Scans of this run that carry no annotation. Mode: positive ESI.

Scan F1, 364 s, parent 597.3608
135.1194	62
189.1109	49
233.1135	59
393.1923	49
409.1829	76
409.2583	78
439.2298	56
577.3054	65
594.3629	92
595.2746	55
595.3420	290
595.4091	59
597.3612	999

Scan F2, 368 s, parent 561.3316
125.0957	184
153.0947	86
157.0908	92
171.1009	194
184.0750	94
189.1155	123
213.1116	180
227.1303	189
228.1298	104
229.1416	98
333.2183	75
355.2129	191
373.2219	145
505.3072	75
523.3297	75
543.3344	124
558.3087	76
559.3232	639
561.3379	999

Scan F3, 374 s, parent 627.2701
140.0679	34
213.1123	110
227.1259	107
263.0816	100
429.2351	44
439.1608	103
440.1688	47
453.1775	98
457.1717	100
471.1924	50
477.9980	38
479.9903	40
542.0136	147
560.0198	35
561.3407	45
563.3368	40
623.0444	39
624.0359	999
624.3081	40
625.0336	203
625.3414	150
627.2699	248

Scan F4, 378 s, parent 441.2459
121.1028	77
191.1058	56
269.1361	85
439.1992	78
439.2659	128
441.2483	999

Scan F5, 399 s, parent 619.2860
125.9921	44
269.9360	52
283.0185	61
289.9425	59
331.9553	84
337.2744	56
351.9601	78
353.9561	41
361.2746	51
393.9705	205
395.9681	43
413.9759	138
415.9728	133
439.2209	51
455.9875	184
457.9801	51
475.9940	203
477.9895	397
540.0056	999
541.0087	80
558.0162	297
619.2854	115

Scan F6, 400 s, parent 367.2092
185.1327	36
229.1134	35
247.1211	42
315.1518	61
365.2283	152
367.2085	999

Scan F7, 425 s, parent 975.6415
104.1073	168
184.0734	232
185.0774	14
339.2899	41
340.2942	13
459.2524	38
478.3288	48
479.3296	24
485.2632	18
496.3394	999
497.3426	308
498.3496	42
499.3471	12
502.2890	25
518.3200	46
519.3354	18
522.3561	18
544.3354	22

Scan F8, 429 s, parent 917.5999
155.0105	53
198.0534	39
216.0637	52
266.2846	179
284.2946	104
308.2953	72
339.2899	999
340.2934	226
341.2979	35
419.2561	78
420.2865	119
421.2907	34
438.2982	713
439.3008	161
440.3101	50
462.2982	244
463.2997	75
480.3080	982
481.3112	268
482.2599	97
482.3142	50
482.3630	43

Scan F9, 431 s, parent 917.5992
104.1076	134
266.2841	145
284.2968	108
308.2961	61
339.2892	999
340.2929	221
419.2572	68
420.2841	88
438.2981	702
439.3018	171
462.2999	188
463.3001	73
480.3086	819
480.3389	472
481.3115	224
481.3450	137
482.2646	119
482.3600	480
483.3638	108
485.2671	130
544.3370	250
545.3419	96

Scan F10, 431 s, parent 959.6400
104.1071	107
184.0733	200
185.0773	11
339.2893	13
480.3444	15
485.2639	10
504.3444	51
505.3469	17
522.3555	999
523.3591	288
524.3622	59
544.3367	21

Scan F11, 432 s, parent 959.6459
104.1073	122
105.1117	12
184.0733	217
185.0771	13
480.3446	44
482.3602	18
485.2646	20
504.3454	59
505.3508	16
522.3552	999
523.3587	286
524.3608	46
544.3370	55
545.3405	12

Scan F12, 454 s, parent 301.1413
86.0989	42
88.0408	64
95.0856	42
118.9207	173
124.9988	113
136.9308	999
139.0314	48
154.9424	553
162.9477	76
172.9526	340
174.9462	101
180.9552	57
181.0260	51
184.0739	276
190.9618	108
192.9577	224
193.9584	43
210.9678	133
228.9777	146
240.1003	61
245.0660	43
282.3141	102

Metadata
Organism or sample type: Homo sapiens
Mass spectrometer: maXis
Study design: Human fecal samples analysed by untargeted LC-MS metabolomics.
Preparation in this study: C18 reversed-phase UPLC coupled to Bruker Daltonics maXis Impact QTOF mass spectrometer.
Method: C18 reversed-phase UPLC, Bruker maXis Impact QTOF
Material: feces
Project: ONR - Human- QTOF
